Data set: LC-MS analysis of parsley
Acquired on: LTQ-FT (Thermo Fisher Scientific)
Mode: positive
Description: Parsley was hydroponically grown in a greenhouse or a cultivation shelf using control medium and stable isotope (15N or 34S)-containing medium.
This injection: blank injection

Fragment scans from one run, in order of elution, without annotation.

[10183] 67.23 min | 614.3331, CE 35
above 20% of base peak | 596.405; 595.595; 549.526; 567.972; 512.765
below 20% | 593.902; 309.006; 534.209; 568.685; 597.339; 572.814; 441.274; 541.736; 286.947; 448.803; 553.353; 293.224; 375.404; 315.088; 321.101; 458.445; 495.275; 586.844; 524.367; 543.569; 221.081; 569.527; 582.327

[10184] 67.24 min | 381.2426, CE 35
above 20% of base peak | 363.333
below 20% | 340.010; 345.281; 323.339; 372.708; 364.374; 335.251; 359.839; 293.296; 336.852; 251.215; 297.209; 371.195; 322.164; 360.952; 193.128; 201.058; 257.119; 310.387; 324.175; 233.033; 352.334; 209.146

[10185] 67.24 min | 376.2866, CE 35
above 20% of base peak | 358.117; 359.232; 341.063; 367.157; 334.895
below 20% | 327.233; 346.414; 313.389; 330.355; 363.450; 314.189; 183.197; 333.171; 331.366; 362.340; 353.105; 187.219; 266.901; 209.114; 320.253; 345.144; 339.365; 271.223; 299.334; 228.038; 293.084; 300.345; 207.086

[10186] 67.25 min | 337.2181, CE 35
above 20% of base peak | 319.259
below 20% | 309.339; 243.208; 279.341; 260.862; 281.294; 295.030; 301.287; 130.951; 227.273; 295.989; 241.273; 195.156; 159.071; 209.066; 145.180; 133.034; 213.036; 237.198; 291.212; 147.121; 293.287; 119.046; 223.199; 183.055; 215.130; 135.158; 207.164

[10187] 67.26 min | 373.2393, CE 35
above 20% of base peak | 355.363; 354.348; 327.285; 337.367
below 20% | 331.914; 311.303; 279.175; 232.966; 326.400; 357.057; 338.143; 285.081; 329.207; 267.333; 299.262; 360.050; 245.888; 356.301; 257.224; 249.259; 361.029; 312.359; 339.235; 253.034; 259.256; 283.206; 314.162; 361.992

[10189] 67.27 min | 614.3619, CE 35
above 20% of base peak | 596.544; 595.657; 597.665; 605.114; 553.535; 573.054; 492.908; 509.807; 561.300
below 20% | 372.293; 266.278; 568.615; 543.563; 603.899; 536.380; 578.467; 373.447; 559.814; 567.836; 352.167; 525.570; 330.294; 326.983; 477.232; 511.233; 505.150; 357.164; 555.357

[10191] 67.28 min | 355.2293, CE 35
above 20% of base peak | 337.345; 326.387; 327.341
below 20% | 313.978; 313.373; 267.020; 243.194; 319.250; 331.344; 261.298; 225.225; 285.179; 171.140; 310.358

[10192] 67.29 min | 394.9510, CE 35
above 20% of base peak | 377.382; 376.282
below 20% | 354.003; 353.163; 213.040; 359.001; 223.104; 321.223; 255.197; 366.082; 349.180; 306.679; 241.284; 361.720; 339.130; 301.332; 335.316; 147.168; 320.297; 380.194; 386.919; 298.339; 161.086; 265.100; 347.412; 379.254; 149.054; 177.164

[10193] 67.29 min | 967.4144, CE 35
above 20% of base peak | 949.979; 698.021; 950.854; 948.962; 965.662; 500.355; 589.497; 369.312; 738.291
below 20% | 468.072; 822.874; 903.898; 629.808; 684.291; 797.350; 941.513

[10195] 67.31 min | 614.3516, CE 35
above 20% of base peak | 595.737; 596.703; 597.486
below 20% | 578.305; 570.201; 423.054; 347.335; 335.241; 567.682; 568.648; 553.444; 520.959; 566.420; 448.151; 307.015; 357.672; 285.733; 346.368; 519.129; 481.188; 296.999; 495.460; 486.319; 552.439; 531.621; 409.448; 353.174; 367.010

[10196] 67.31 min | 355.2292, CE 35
above 20% of base peak | 337.283; 326.374
below 20% | 313.735; 243.228; 261.243; 267.218; 335.767; 338.317; 175.177; 297.296; 225.214; 161.083; 309.266; 177.081; 285.069; 263.166

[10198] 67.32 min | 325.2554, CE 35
above 20% of base peak | 269.169; 268.147; 307.176
below 20% | 247.274; 123.146; 197.074; 211.171; 279.140; 95.016; 213.087; 137.002; 169.078; 212.081; 157.157; 289.289; 129.072; 151.152; 265.211; 183.155; 96.993; 135.002; 283.973; 109.123; 267.004; 171.175; 195.121; 208.893; 143.169

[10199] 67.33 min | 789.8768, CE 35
above 20% of base peak | 771.748; 770.996; 780.332; 761.566; 745.656; 654.718; 753.872; 464.492; 752.482; 692.872; 731.422; 663.560; 755.100; 703.169; 570.863; 777.813
below 20% | 547.748; 645.887; 753.091; 735.153; 744.456; 677.332; 497.112; 269.093; 507.345; 437.944; 691.198; 267.901

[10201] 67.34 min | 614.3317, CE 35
above 20% of base peak | 595.697; 596.837; 568.319; 581.508; 309.148
below 20% | 509.456; 597.583; 553.293; 591.160; 395.248; 561.591; 269.338; 605.180; 378.414; 521.026; 577.571; 598.840; 335.367; 550.731; 585.649; 289.783; 554.656; 505.026; 462.846; 453.823; 328.240; 562.476; 496.725

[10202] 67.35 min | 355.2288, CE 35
above 20% of base peak | 337.175; 326.387
below 20% | 313.745; 267.171; 319.198; 309.184; 301.377; 171.087; 197.199; 265.272; 225.243; 294.792; 297.118; 239.100

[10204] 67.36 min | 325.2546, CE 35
above 20% of base peak | 269.168; 268.235; 307.277
below 20% | 247.284; 213.073; 109.063; 267.277; 123.114; 279.246; 289.304; 94.999; 170.986; 225.159; 212.151; 211.148; 121.031; 283.324; 185.125; 281.331; 237.142; 197.109; 297.364; 151.001; 149.193; 184.058; 209.140; 169.153; 133.064

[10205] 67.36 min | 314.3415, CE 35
above 20% of base peak | 296.327; 286.352
below 20% | 273.128; 297.019; 204.971; 231.751; 282.281

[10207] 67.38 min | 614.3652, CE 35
above 20% of base peak | 596.312; 595.453; 570.755; 427.388; 599.601; 598.270; 508.443
below 20% | 578.610; 567.360; 463.096; 197.188; 581.704; 333.684; 569.273; 287.176; 597.540; 594.398; 531.352; 195.056; 400.970; 289.107; 355.231; 501.224; 308.788; 555.610; 573.183; 543.763; 440.663

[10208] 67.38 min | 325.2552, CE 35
above 20% of base peak | 269.278; 307.191; 268.286
below 20% | 247.242; 225.197; 212.096; 170.988; 267.061; 211.134; 137.004; 183.182; 123.067; 289.257; 229.099; 279.234; 237.201; 155.097; 129.062; 151.140; 109.101; 94.958; 169.118; 213.251; 130.979; 297.073; 120.999; 219.280; 157.113

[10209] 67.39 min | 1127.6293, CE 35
above 20% of base peak | 1047.663; 1117.131; 1113.397; 1091.198; 883.826
below 20% | 1067.664; 796.164; 1080.775; 465.324; 1025.635; 845.118; 918.913

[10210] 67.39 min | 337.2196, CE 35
above 20% of base peak | 319.301
below 20% | 279.244; 243.279; 295.149; 309.352; 281.288; 181.038; 213.203; 195.063; 199.163; 241.183; 293.170; 159.120; 131.033; 253.230; 227.138; 145.102; 161.063; 211.115; 170.947; 151.159; 265.180; 209.194; 147.110; 301.233; 122.989; 291.110; 133.167

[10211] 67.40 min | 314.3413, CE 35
above 20% of base peak | 296.322
below 20% | 272.905; 254.301; 271.982; 282.235; 297.158; 181.858

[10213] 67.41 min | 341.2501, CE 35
above 20% of base peak | 323.257
below 20% | 247.295; 121.079; 135.080; 305.318; 149.035; 109.099; 217.195; 312.359; 147.062; 175.096; 160.987; 231.253; 245.171; 203.161; 189.099; 299.335; 205.214; 165.085; 137.140

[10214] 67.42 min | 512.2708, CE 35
above 20% of base peak | 494.090; 495.081; 458.301; 475.710; 502.679; 467.506; 465.819
below 20% | 456.875; 414.146; 429.995; 253.235; 425.080; 470.714; 398.961; 206.185; 418.937; 395.253; 348.276; 503.914; 430.925; 391.402; 442.210; 378.987; 242.736; 455.770; 380.319; 454.115; 261.003

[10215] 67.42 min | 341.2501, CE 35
above 20% of base peak | 324.282; 323.314; 314.388
below 20% | 296.268; 248.313; 149.018; 120.972; 247.277; 135.141; 147.112; 173.199; 306.334; 245.119; 175.144; 161.165; 218.034; 123.104; 203.045; 217.098; 163.166; 282.337; 143.024; 109.035; 157.043; 287.050; 307.277; 107.058; 232.120

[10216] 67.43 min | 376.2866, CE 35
above 20% of base peak | 358.283; 359.388; 334.894; 316.303; 340.650
below 20% | 290.934; 348.766; 332.884; 357.291; 293.064; 341.395; 364.129; 223.156; 339.915; 262.173; 194.186; 327.296; 234.155; 294.872; 296.112; 312.218; 335.653; 366.654; 176.108; 247.041; 151.111; 152.972; 193.112

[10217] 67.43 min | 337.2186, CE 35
above 20% of base peak | 319.308
below 20% | 279.196; 309.096; 301.268; 243.268; 145.088; 211.098; 241.210; 265.269; 293.312; 183.237; 213.258; 227.134; 277.224; 159.115; 201.018; 176.831; 255.321; 197.118; 295.113; 295.989; 195.188; 171.004; 221.037; 134.971; 238.993; 209.100; 267.156

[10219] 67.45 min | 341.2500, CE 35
above 20% of base peak | 323.270
below 20% | 247.217; 135.076; 146.986; 305.289; 109.055; 149.121; 161.063; 312.384; 231.190; 245.125; 175.017; 299.255; 163.110; 217.207; 122.950; 107.013; 183.095; 189.008; 203.057; 187.083

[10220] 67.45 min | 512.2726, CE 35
above 20% of base peak | 494.477; 493.583; 452.255
below 20% | 453.401; 468.824; 471.749; 429.334; 286.921; 391.116; 458.868; 384.471; 495.387; 476.220; 294.103; 222.137; 431.303; 438.067; 456.264; 340.268; 307.159; 191.907; 389.384; 469.535; 465.906; 376.432; 158.070; 344.146; 416.275

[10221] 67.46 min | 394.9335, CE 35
above 20% of base peak | 377.307
below 20% | 348.313; 335.228; 353.178; 223.117; 296.963; 241.304; 255.156; 337.265; 301.352; 333.201; 131.022; 156.866; 295.248; 277.181; 338.229; 239.180; 341.135; 308.339; 247.293; 307.194; 151.031; 287.113; 209.144; 369.254; 237.263

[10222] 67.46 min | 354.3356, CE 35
above 20% of base peak | 336.346; 313.204; 337.344
below 20% | 331.062; 296.220; 267.043; 318.280; 335.282; 308.085; 338.090; 290.332; 339.124; 224.028; 305.340; 221.084; 314.016; 260.247; 294.233; 344.664; 141.096; 291.095; 297.143; 349.782; 302.323; 216.060; 327.226; 274.224; 250.290

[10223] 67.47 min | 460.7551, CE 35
above 20% of base peak | 442.396; 419.105; 414.469; 443.328; 397.477
below 20% | 398.474; 396.251; 425.435; 445.972; 372.683; 389.326; 401.099; 355.309; 363.008; 369.307; 214.838; 451.276; 151.118; 317.050; 301.122; 419.915; 266.285; 399.472; 424.239; 428.991; 456.018; 157.063; 407.168

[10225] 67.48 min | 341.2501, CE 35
above 20% of base peak | 323.256
below 20% | 247.281; 135.009; 149.140; 121.076; 305.244; 231.101; 161.039; 147.049; 217.144; 109.016; 172.994; 189.000; 107.061; 203.197; 297.233; 299.204; 245.306; 151.054

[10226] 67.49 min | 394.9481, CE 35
above 20% of base peak | 377.433
below 20% | 376.360; 281.177; 337.229; 349.287; 359.425; 283.212; 348.312; 351.294; 265.159; 358.712; 267.110; 367.206; 223.173; 207.122; 335.116; 318.152; 241.256; 145.153; 311.186; 309.365

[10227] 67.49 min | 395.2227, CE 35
above 20% of base peak | 377.286
below 20% | 376.308; 378.177; 337.244; 239.159; 354.176; 283.094; 323.186; 295.087; 201.209; 320.693; 227.161; 378.868; 267.197; 359.392; 197.023; 357.368; 301.345

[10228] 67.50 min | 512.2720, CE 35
above 20% of base peak | 493.754; 494.436; 470.876; 495.423; 390.228; 487.876; 453.739
below 20% | 484.667; 192.898; 412.474; 460.046; 391.097; 466.233; 434.409; 371.997; 490.390; 311.207; 286.306; 242.263; 324.307; 457.960; 454.730; 331.274; 389.104; 207.156; 416.689; 450.722; 384.061

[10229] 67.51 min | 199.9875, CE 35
above 20% of base peak | 158.921
below 20% | 182.041; 83.096; 98.070; 122.012; 107.962; 157.182; 83.968; 172.033; 111.024; 128.982; 164.121; 69.048; 171.212; 94.993; 96.991; 81.933; 125.127

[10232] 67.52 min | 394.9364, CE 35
above 20% of base peak | 377.378
below 20% | 376.304; 337.288; 335.378; 379.259; 301.251; 359.350; 241.165; 349.281; 293.138; 255.024; 336.391; 254.292; 269.143; 240.205; 296.858; 265.218; 348.102; 213.255; 273.995; 264.247; 341.402

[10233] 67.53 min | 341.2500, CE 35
above 20% of base peak | 324.301; 323.274
below 20% | 247.289; 134.998; 306.265; 121.015; 313.310; 248.310; 203.149; 107.098; 325.391; 305.242; 173.064; 175.015; 146.862; 296.347; 300.990; 109.107; 300.346; 149.123; 217.137; 299.228; 161.142; 122.015; 123.075; 136.080; 270.909; 306.933

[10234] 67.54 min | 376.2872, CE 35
above 20% of base peak | 358.287; 313.381; 359.275; 335.065; 291.143; 334.097
below 20% | 354.936; 341.399; 340.341; 205.070; 304.277; 330.193; 322.104; 338.181; 108.944; 149.152; 301.285; 272.151; 260.207; 175.006; 263.964; 331.705; 348.241; 327.210; 262.120; 360.201; 228.030; 344.792

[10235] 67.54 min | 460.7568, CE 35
above 20% of base peak | 442.383; 443.396; 414.388; 419.196
below 20% | 335.305; 424.405; 397.419; 425.490; 415.470; 313.318; 317.791; 436.759; 411.363; 252.225; 383.128; 430.397; 310.386; 398.289; 416.302; 402.253; 212.940; 192.984; 231.129; 388.009; 266.178; 329.113; 209.111; 207.256

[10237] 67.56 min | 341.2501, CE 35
above 20% of base peak | 325.296
below 20% | 314.385; 315.391; 307.138

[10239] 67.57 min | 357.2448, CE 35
above 20% of base peak | 339.323
below 20% | 321.311; 340.382; 315.987; 328.379; 245.292; 283.284; 269.227

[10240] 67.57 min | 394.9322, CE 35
above 20% of base peak | 377.318; 376.419
below 20% | 335.217; 159.202; 170.987; 385.355; 337.268; 201.212; 359.419; 195.158; 323.364; 279.272; 199.211; 238.755; 212.972; 317.135; 349.260; 233.144; 340.858; 223.174; 229.194; 353.251; 293.188; 348.433; 144.850; 187.009

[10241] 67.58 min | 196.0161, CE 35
above 20% of base peak | 154.928; 138.006
below 20% | 178.141; 152.062; 177.148; 173.032; 135.062; 153.096; 124.009; 150.847; 95.055; 89.057; 149.121; 121.096; 133.152; 150.105; 165.019; 110.003; 95.864; 163.138; 186.773; 168.004; 159.148; 136.145; 107.076; 141.917

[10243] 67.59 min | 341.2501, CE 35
above 20% of base peak | 325.340
below 20% | 314.390; 307.224

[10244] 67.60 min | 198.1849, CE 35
above 20% of base peak | 97.002; 83.079; 80.976; 94.985; 107.037; 68.970; 121.108; 93.041; 111.038; 100.091; 180.211; 114.054; 128.058; 72.036; 86.051
below 20% | 78.986; 125.099; 163.109; 66.939; 109.147; 71.066; 124.164; 110.008; 181.144; 139.136; 123.161; 138.156; 85.077

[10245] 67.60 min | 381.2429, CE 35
above 20% of base peak | 363.434
below 20% | 362.355; 321.210; 323.279; 352.297; 293.171; 340.183; 335.311; 239.147; 307.219; 193.232; 360.121; 371.454; 309.183; 211.090; 209.902; 357.720; 291.192; 368.934; 279.090; 129.137; 153.032; 317.062; 255.210; 285.300

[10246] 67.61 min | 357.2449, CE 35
above 20% of base peak | 339.328
below 20% | 321.287; 245.230; 213.187; 175.165; 297.314; 283.281; 243.195; 311.250

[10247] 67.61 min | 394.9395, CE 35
above 20% of base peak | 377.290
below 20% | 376.373; 300.245; 363.089; 349.274; 348.395; 335.296; 301.202; 359.733; 283.127; 268.259; 366.242; 338.227; 187.175; 293.205; 269.107; 222.989; 368.988; 282.018; 358.788; 279.226; 337.400; 385.400

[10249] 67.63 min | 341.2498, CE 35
above 20% of base peak | 325.311
below 20% | 315.332; 307.276; 247.259
